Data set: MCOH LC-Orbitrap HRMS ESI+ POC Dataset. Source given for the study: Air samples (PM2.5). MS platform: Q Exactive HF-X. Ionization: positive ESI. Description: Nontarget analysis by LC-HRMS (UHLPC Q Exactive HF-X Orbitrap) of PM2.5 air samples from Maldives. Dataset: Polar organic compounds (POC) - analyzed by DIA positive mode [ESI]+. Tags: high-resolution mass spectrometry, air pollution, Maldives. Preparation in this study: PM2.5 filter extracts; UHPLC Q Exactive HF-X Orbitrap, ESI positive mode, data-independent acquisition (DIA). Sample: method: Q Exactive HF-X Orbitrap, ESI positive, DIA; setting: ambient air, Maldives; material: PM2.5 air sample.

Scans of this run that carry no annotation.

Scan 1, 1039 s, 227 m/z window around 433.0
100.1156 = 53, 98.9876 = 24, 95.0899 = 22, 83.0931 = 36, 81.0773 = 27, 71.0857 = 26, 69.0700 = 27, 67.0544 = 25, 57.0702 = 37, 55.0546 = 100

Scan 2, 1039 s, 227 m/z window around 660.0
210.1491 = 33, 209.1651 = 21, 182.1542 = 50, 111.0442 = 13, 100.1156 = 100, 95.0899 = 15, 83.0931 = 23, 81.0773 = 14, 57.0702 = 19, 55.0546 = 20

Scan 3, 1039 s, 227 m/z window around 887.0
806.5093 = 8, 237.0797 = 8, 220.1781 = 17, 219.1748 = 100, 184.0738 = 14, 152.0070 = 6, 128.9538 = 18, 109.1014 = 8, 95.0900 = 10, 81.0774 = 8

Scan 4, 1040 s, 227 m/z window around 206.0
107.0505 = 15, 100.1156 = 100, 98.9877 = 13, 95.0536 = 10, 83.0932 = 13, 81.0774 = 8, 79.0591 = 8, 78.9992 = 25, 62.9820 = 13, 55.0546 = 24

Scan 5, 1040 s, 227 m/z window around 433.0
100.1156 = 56, 98.9877 = 23, 95.0900 = 21, 83.0931 = 37, 81.0774 = 23, 71.0857 = 26, 69.0701 = 24, 67.0545 = 22, 57.0702 = 34, 55.0546 = 100

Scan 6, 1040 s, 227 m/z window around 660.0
210.1492 = 32, 209.1652 = 21, 182.1543 = 48, 111.0442 = 12, 100.1156 = 100, 95.0900 = 14, 83.0932 = 22, 81.0774 = 13, 57.0702 = 17, 55.0546 = 19

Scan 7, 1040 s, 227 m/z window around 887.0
237.0797 = 9, 220.1781 = 17, 219.1748 = 100, 184.0737 = 18, 128.9538 = 23, 109.1014 = 10, 95.0900 = 13, 83.0932 = 8, 81.0774 = 11, 71.0857 = 7

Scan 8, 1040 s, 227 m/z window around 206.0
107.0505 = 13, 100.1156 = 100, 98.9877 = 12, 95.0536 = 9, 91.0596 = 8, 83.0932 = 10, 79.0591 = 8, 78.9993 = 22, 62.9820 = 14, 55.0546 = 21

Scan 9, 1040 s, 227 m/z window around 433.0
100.1156 = 61, 98.9877 = 25, 95.0900 = 20, 83.0931 = 34, 81.0773 = 22, 71.0857 = 24, 69.0700 = 23, 67.0544 = 21, 57.0702 = 35, 55.0546 = 100

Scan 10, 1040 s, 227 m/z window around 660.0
210.1491 = 30, 209.1651 = 21, 182.1542 = 46, 111.0442 = 13, 100.1156 = 100, 95.0900 = 15, 83.0931 = 22, 81.0774 = 13, 57.0702 = 16, 55.0546 = 19

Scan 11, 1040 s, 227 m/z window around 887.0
237.0797 = 10, 220.1782 = 16, 219.1748 = 100, 184.0737 = 22, 164.9209 = 9, 128.9537 = 30, 109.1014 = 12, 95.0900 = 18, 83.0932 = 10, 81.0774 = 13

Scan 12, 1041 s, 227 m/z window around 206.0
107.0505 = 13, 100.1156 = 100, 98.9877 = 12, 95.0536 = 11, 91.0596 = 8, 83.0932 = 11, 79.0591 = 8, 78.9992 = 26, 62.9820 = 15, 55.0546 = 24
